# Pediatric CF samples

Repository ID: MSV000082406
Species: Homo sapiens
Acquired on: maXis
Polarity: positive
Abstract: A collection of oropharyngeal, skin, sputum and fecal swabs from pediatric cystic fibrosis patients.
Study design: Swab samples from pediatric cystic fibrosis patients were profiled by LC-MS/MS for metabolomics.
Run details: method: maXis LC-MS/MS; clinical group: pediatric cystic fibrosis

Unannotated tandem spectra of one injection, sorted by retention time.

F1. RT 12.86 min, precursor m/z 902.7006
15-100% | 153.0871; 283.2619; 284.2652; 365.1408; 838.6373; 898.7549; 899.6957; 899.9467; 902.7003
0-15% | 115.1101; 173.1042; 213.1661; 231.1770; 285.2685; 305.2232; 337.0966; 370.2411; 380.2505; 387.2611; 418.9857; 423.3585; 450.2628; 564.9085; 771.5837; 818.0164; 864.4504; 899.5806; 900.7615

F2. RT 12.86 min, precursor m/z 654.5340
15-100% | 337.1037; 338.1070
0-15% | 339.1052; 651.5500; 652.5612; 654.5350

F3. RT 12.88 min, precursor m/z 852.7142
15-100% | 283.2631; 284.2672; 849.6780; 850.6974; 852.7071
0-15% | 87.0478; 89.0611; 95.0832; 111.1146; 115.0821; 134.0902; 151.1243; 158.9629; 177.1126; 187.1387; 205.1909; 240.1799; 295.2038; 303.2234; 311.3005; 337.1065; 353.7873; 414.3846; 503.1163; 507.4308; 565.4211; 665.0380; 737.5016

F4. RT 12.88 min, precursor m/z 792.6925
15-100% | 283.2636; 311.2942; 312.2973
0-15% | 135.0864; 147.1126; 169.1962; 183.2070; 218.1623; 269.2455; 305.7406; 311.3558; 313.1978; 313.2951; 325.3137; 349.2325; 365.1275; 424.3725; 465.3401; 481.3690; 492.3781; 568.3417; 593.4537; 612.4481; 722.5120; 758.6476; 790.5893; 790.6790; 792.6991

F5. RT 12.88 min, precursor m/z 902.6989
15-100% | 226.9581; 283.2632; 284.2693; 285.3519; 617.3774; 898.7355; 899.6390; 899.6982; 899.7450; 900.6580; 900.7349; 902.6937
0-15% | 127.0766; 209.1606; 229.0084; 249.2566; 316.3006; 317.2052; 319.1952; 365.1166; 388.7878; 416.3686; 467.3009; 517.2964; 561.4108; 735.5896; 738.5922; 853.6146

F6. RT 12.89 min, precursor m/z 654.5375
15-100% | 337.1028; 338.1092; 651.5505
0-15% | 317.1728; 339.1096; 652.5506; 654.5353

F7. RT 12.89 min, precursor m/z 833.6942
15-100% | 311.2927; 831.6792; 833.6916
0-15% | 87.0466; 131.0861; 151.1142; 157.1186; 159.1171; 186.1286; 200.9509; 221.1342; 231.1393; 233.1705; 284.2631; 309.2803; 312.3196; 431.4635; 525.3623; 545.4152; 547.4147; 549.4419; 550.4274; 606.0721; 621.4115; 706.5956; 761.5720; 791.6548; 795.5790

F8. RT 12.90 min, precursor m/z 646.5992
15-100% | 255.2317; 283.2616; 284.2649; 297.2803; 311.2936; 337.1027
0-15% | 133.1008; 149.0627; 158.9653; 162.9928; 191.0230; 195.1233; 209.1206; 221.1090; 256.2373; 269.2498; 285.2793; 335.1557; 341.0193; 343.0533; 343.1654; 345.9946; 389.2780; 391.3314; 459.8893; 465.1642; 629.5675; 644.9600

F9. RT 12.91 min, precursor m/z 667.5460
15-100% | 283.2700; 309.2787; 311.2901; 365.1262; 665.5637; 667.5499
0-15% | 111.1179; 158.9673; 180.1466; 187.0177; 197.1180; 226.9208; 259.1245; 261.1815; 270.2514; 282.2802; 286.0399; 312.2906; 325.1960; 337.0974; 342.3242; 351.1205; 404.9696; 409.7755; 525.8531; 663.5298; 664.5625; 664.6304

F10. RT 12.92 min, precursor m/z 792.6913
15-100% | 311.2927; 312.2954
0-15% | 113.1310; 121.0985; 125.0936; 161.1011; 167.1090; 177.1162; 181.0829; 203.1778; 204.1775; 228.2396; 241.1641; 255.2305; 269.2465; 283.1775; 283.2660; 303.1565; 321.3158; 327.1949; 354.9055; 378.9095; 379.2473; 789.5887; 789.6336; 790.6265; 790.7001; 792.6866

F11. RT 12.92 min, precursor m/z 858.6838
15-100% | 82.0743; 118.1231; 121.0990; 133.1050; 135.1165; 211.1669; 221.1507; 235.2142; 293.2156; 305.3193; 365.1367; 373.2738; 395.3708; 525.3468; 531.4166; 549.4178; 581.3752; 661.4908; 666.9719; 678.6071; 680.6146; 720.6413; 721.6047; 727.5513; 735.4932; 855.7305; 856.6337; 856.7166

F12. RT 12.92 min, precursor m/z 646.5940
15-100% | 255.2307; 283.2632; 297.2768; 311.2881; 337.1024; 366.1390
0-15% | 111.0732; 149.0565; 166.1375; 179.1763; 237.1071; 239.2369; 241.2075; 284.2767; 286.2554; 298.2816; 299.2253; 309.2006; 315.2884; 335.1778; 338.1056; 339.3238; 348.8291; 360.2538; 575.4887; 643.4810; 643.5638; 644.5905

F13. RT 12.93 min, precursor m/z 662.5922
15-100% | 269.2457; 283.2627; 309.2771; 311.2894
0-15% | 102.0682; 104.1109; 125.1135; 165.0883; 203.1767; 221.1573; 233.0252; 243.0693; 250.1136; 270.2513; 284.2634; 288.2364; 310.2828; 311.6660; 312.2899; 337.1049; 342.3557; 405.3345; 483.9041; 551.3216; 583.3726; 640.4094; 660.5278; 662.6014

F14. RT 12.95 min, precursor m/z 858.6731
15-100% | 173.1273; 177.1676; 284.2693; 539.4037; 678.6000; 855.6382; 855.7055; 858.6728
0-15% | 90.9781; 105.0701; 151.1122; 161.1339; 163.1125; 185.1339; 199.1457; 235.0925; 248.2507; 277.2650; 281.2301; 298.2859; 337.1054; 399.3043; 447.2962; 515.3586; 599.5534; 729.5829; 854.6545; 855.9008

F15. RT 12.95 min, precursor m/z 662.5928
15-100% | 269.2471; 283.2624; 284.2636; 309.2751; 311.2964
0-15% | 89.0625; 143.1073; 181.9500; 195.1443; 205.1566; 211.0972; 230.1783; 255.2316; 265.1387; 285.2655; 303.2479; 310.2776; 312.2880; 345.1673; 351.0964; 351.1302; 354.2486; 398.3820; 495.2669; 551.3163; 629.4489; 659.5104; 662.5878

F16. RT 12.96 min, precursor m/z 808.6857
15-100% | 177.1130; 283.2617; 309.2897; 805.6567; 806.6101; 808.6771
0-15% | 125.1355; 179.1094; 215.1804; 255.2309; 267.1667; 269.2220; 279.2267; 284.2685; 287.2124; 310.2850; 327.1661; 367.3293; 367.3652; 390.2596; 403.3445; 495.3056; 523.3785; 556.3588; 741.3665; 746.5533; 804.2198; 806.6829

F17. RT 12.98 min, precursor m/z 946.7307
15-100% | 176.1241; 209.1553; 363.9406; 943.7089; 944.6803; 944.7398; 944.7891; 946.7227
0-15% | 117.0864; 143.1079; 208.1390; 255.2166; 259.2009; 263.1583; 311.1174; 311.2409; 323.1502; 366.1234; 402.2971; 415.3412; 430.9104; 492.3818; 511.3640; 603.5423; 784.5353; 880.6996; 942.8842; 943.7830

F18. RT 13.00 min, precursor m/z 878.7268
15-100% | 226.9549; 309.2787; 310.2799; 311.2895; 337.0996; 878.7149
0-15% | 89.0618; 159.1408; 175.1356; 177.1079; 211.1463; 216.9177; 221.1427; 257.2231; 269.1761; 283.2527; 291.1838; 307.2658; 308.2315; 353.2975; 421.3505; 505.3415; 511.3415; 539.4301; 565.4261; 875.6532; 875.7073; 876.7079

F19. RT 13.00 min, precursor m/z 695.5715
15-100% | 298.2779; 693.5712; 695.5756
0-15% | 105.0675; 135.1185; 158.9652; 226.9518; 233.2274; 243.9412; 337.1077; 354.2502; 357.2328; 370.7343; 380.2606; 393.2474; 409.2971; 412.3535; 414.2968; 429.3317; 439.2816; 441.3024; 496.8253; 517.8501; 525.8459; 545.4071; 574.3935; 676.5983; 693.4794

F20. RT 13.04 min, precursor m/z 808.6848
15-100% | 283.2622; 284.2661; 808.6854
0-15% | 216.9235; 226.9488; 285.2655; 367.3506; 805.6755

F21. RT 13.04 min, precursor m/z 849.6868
15-100% | 283.2610; 284.2644; 849.6886
0-15% | 133.0849; 137.1063; 157.0950; 239.2360; 267.2068; 315.2951; 327.2886; 563.4172; 565.4160; 705.5962; 847.6651

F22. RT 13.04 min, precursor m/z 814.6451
15-100% | 168.1413; 191.0662; 221.2304; 226.9474; 531.4169; 636.5933; 637.5890; 654.5933; 811.6377; 812.6508; 814.6416
0-15% | 123.0431; 138.1371; 216.1765; 217.1920; 245.2302; 248.2211; 262.2478; 308.2209; 313.1900; 343.3343; 377.2380; 438.2760; 447.2877; 533.4500; 638.5975; 733.6153; 812.7730

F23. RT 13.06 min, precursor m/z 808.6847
15-100% | 283.2619; 284.2658; 808.6870
0-15% | 133.0846; 309.2739

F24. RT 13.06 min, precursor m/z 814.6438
15-100% | 109.0995; 284.2687; 285.2547; 285.2747; 366.1335; 531.3993; 636.5847; 654.5992; 810.6797; 811.6292; 814.6448
0-15% | 136.0867; 137.1021; 159.1112; 226.9513; 233.1825; 283.2556; 309.1304; 469.3674; 499.3304; 523.4139; 533.4406; 534.4294; 636.4617; 637.5869; 679.4536; 811.5579; 812.6436

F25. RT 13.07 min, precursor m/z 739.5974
15-100% | 737.5875; 739.6032
0-15% | 93.0686; 99.0813; 139.0443; 153.1588; 158.9637; 161.1290; 166.1302; 175.0957; 175.1302; 200.9467; 203.1752; 233.0148; 385.2305; 395.2841; 401.2205; 411.3482; 440.2771; 465.0107; 468.3096; 583.9260; 608.3843; 632.4218; 670.4614; 724.4905; 736.5902; 736.6353

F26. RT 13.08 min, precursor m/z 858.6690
15-100% | 226.9486; 283.2600; 337.1004; 720.6183; 855.6750; 856.6933; 858.6691
0-15% | 136.1214; 177.1257; 189.1611; 211.1488; 218.9216; 219.1599; 221.1484; 284.2751; 313.1967; 398.4014; 541.4068; 546.4914; 549.4832; 680.6058; 696.6450; 853.5733; 854.6315; 854.6954; 854.7198; 855.6216; 856.6209

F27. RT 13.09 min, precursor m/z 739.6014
15-100% | 737.6058; 739.5975
0-15% | 137.1285; 164.9239; 177.1205; 191.1793; 201.1584; 217.1947; 260.2512; 264.9060; 279.1850; 281.1384; 284.2651; 298.9904; 311.2942; 316.2314; 331.9604; 397.2761; 399.2094; 402.2261; 410.8480; 423.0221; 463.1758; 481.3805; 641.9214; 736.2424; 736.5901; 736.6517

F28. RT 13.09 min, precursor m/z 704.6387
15-100% | 311.2934; 365.1342
0-15% | 117.0907; 175.1333; 226.9508; 243.0969; 269.2419; 283.2610; 312.2964; 366.1382; 389.2509; 621.4193; 679.4526

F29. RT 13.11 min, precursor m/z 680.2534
15-100% | 337.1030; 365.1341; 366.1372
0-15% | 338.1053

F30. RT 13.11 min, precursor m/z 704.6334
15-100% | 365.1342
0-15% | 117.0902; 226.9535; 269.2491; 283.2603; 311.2934; 312.2955; 366.1421; 389.2509; 447.2903; 563.3753; 621.4140; 679.4584

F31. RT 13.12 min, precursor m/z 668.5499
15-100% | 132.9859; 195.1501; 309.2773; 311.2905; 312.2949; 365.1374; 665.5579; 666.5751; 666.6183; 668.5566
0-15% | 135.0733; 163.1551; 191.1846; 199.1519; 226.9509; 232.9159; 233.1084; 240.1956; 299.2710; 300.8886; 302.9769; 313.2840; 323.9774; 325.2121; 366.1390; 601.5605; 665.6730; 666.5209

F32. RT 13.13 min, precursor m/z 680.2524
15-100% | 337.1033; 365.1338; 366.1380
0-15% | 338.1071

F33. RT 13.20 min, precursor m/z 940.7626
15-100% | 177.1099; 283.2608; 284.2658; 938.6574; 940.7563
0-15% | 100.1105; 158.9647; 209.1569; 218.9128; 226.9515; 239.2307; 283.2220; 324.0743; 328.2978; 329.1354; 329.2609; 382.2716; 412.8622; 415.3831; 419.8022; 420.8923; 524.6943; 544.6828; 572.7501; 590.4084; 592.7287; 812.5733; 828.5915

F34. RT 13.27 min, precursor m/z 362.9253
15-100% | 105.0336; 158.9623; 163.0754
0-15% | 90.9766; 105.0668; 106.0340; 123.0423; 145.0735; 164.0619; 199.0899; 236.1087; 301.1401

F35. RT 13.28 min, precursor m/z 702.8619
15-100% | 226.9511; 362.9249; 365.1346
0-15% | 90.9800; 158.9644; 215.1438; 227.9522; 294.9335; 430.9164; 447.2872

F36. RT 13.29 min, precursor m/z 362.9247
15-100% | 105.0340; 163.0733
0-15% | 90.9807; 91.0091; 106.0469; 107.0380; 126.0778; 164.0800; 165.0901; 198.0479; 258.1399; 263.1259; 360.1902

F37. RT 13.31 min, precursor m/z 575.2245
15-100% | 261.1089; 337.1027; 338.1055; 365.1341
0-15% | 216.9196; 217.1871; 218.9202; 227.9698; 232.9020; 262.8431; 263.1292; 300.8991; 337.0328; 339.1102; 366.1356; 370.7962; 374.8346; 573.1855

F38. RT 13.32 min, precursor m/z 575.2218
15-100% | 164.9193; 261.1109; 337.1047; 338.1072; 365.1351; 366.1392
0-15% | 90.9769; 142.9358; 210.9008; 233.0718; 246.9399; 263.1218; 263.1579; 295.8149; 306.8965; 337.2283; 339.0883; 342.8936; 367.1402; 413.9939; 429.8229; 451.7892

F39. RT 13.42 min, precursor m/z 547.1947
15-100% | 337.1015
0-15% | 105.0366; 149.0580; 182.9887; 233.0744; 249.0460; 250.9431; 251.9400; 282.9037; 285.0316; 304.0645; 316.8755; 324.8995; 332.0467; 337.0361; 338.1108; 339.1158; 344.7930; 345.8792; 371.0763; 372.0936; 374.9357; 390.7950; 399.0750; 411.1316; 417.0862; 443.1601; 461.9825

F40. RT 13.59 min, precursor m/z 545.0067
15-100% | 197.0115; 233.0744; 337.1021; 389.1030; 399.0693; 417.0813
0-15% | 105.0343; 160.9916; 215.0202; 270.0297; 280.8709; 336.0587; 336.8978; 338.1050; 353.0700; 371.0838; 383.0966; 400.0760; 404.8246; 404.9843; 414.7653; 419.1273; 422.7918; 427.7740; 441.8457; 442.7543; 448.7580; 530.6453

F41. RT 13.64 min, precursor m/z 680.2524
15-100% | 337.1040; 365.1352; 366.1396
0-15% | 338.1083; 339.1055; 367.1364

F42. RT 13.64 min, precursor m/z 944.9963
15-100% | 222.8857; 337.1077; 367.2514; 431.0220; 752.8659; 876.9585; 890.1344; 906.8687; 944.9883
0-15% | 365.1383; 800.7874

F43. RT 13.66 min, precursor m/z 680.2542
15-100% | 337.1039; 365.1346; 366.1369
0-15% | 338.1072

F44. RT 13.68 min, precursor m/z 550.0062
15-100% | 337.1035; 338.1096; 339.1038; 453.9427
0-15% | 105.0309; 106.0380; 133.9692; 135.9706; 151.9744; 191.0674; 233.0786; 271.0239; 313.0510; 314.0039; 323.8357; 348.9992; 358.7524; 371.0007; 381.9419; 398.7010; 417.0848; 449.9728; 452.7934; 455.2096; 455.9412; 488.7717; 490.1317; 507.5020

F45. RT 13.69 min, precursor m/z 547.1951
15-100% | 337.1034; 338.1108
0-15% | 90.9494; 131.9756; 133.9733; 164.9159; 233.0826; 234.0808; 261.1126; 302.8655; 337.2695; 339.1034; 362.8679; 364.7887; 404.4733; 417.1000; 418.0913; 418.8699; 440.4645; 444.1608; 446.1190; 474.3098; 480.2812; 499.0206; 508.9803; 526.7548; 527.5023; 542.8059

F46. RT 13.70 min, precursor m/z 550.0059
15-100% | 115.9599; 133.9712; 233.0770; 337.1041; 338.1088
0-15% | 113.9606; 151.9791; 166.0283; 184.9552; 234.0882; 283.0205; 286.8909; 338.2547; 338.8491; 372.7653; 378.7478; 386.9467; 390.8071; 428.8459; 430.4883; 462.7729; 470.3625; 477.7785; 479.4712; 486.2583; 503.2688; 509.1274; 514.8101

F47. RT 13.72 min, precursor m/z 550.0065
15-100% | 337.1026; 338.1043
0-15% | 115.9625; 207.1257; 233.0767; 265.0214; 284.0197; 319.9070; 333.0019; 337.1773; 365.1292; 367.3896; 389.0789; 406.0173; 436.7948; 452.7538; 458.9473; 462.9910; 466.7210; 466.7675; 508.9767; 509.4797; 510.4943; 516.4937; 519.5032; 527.4941; 531.5049; 538.0233
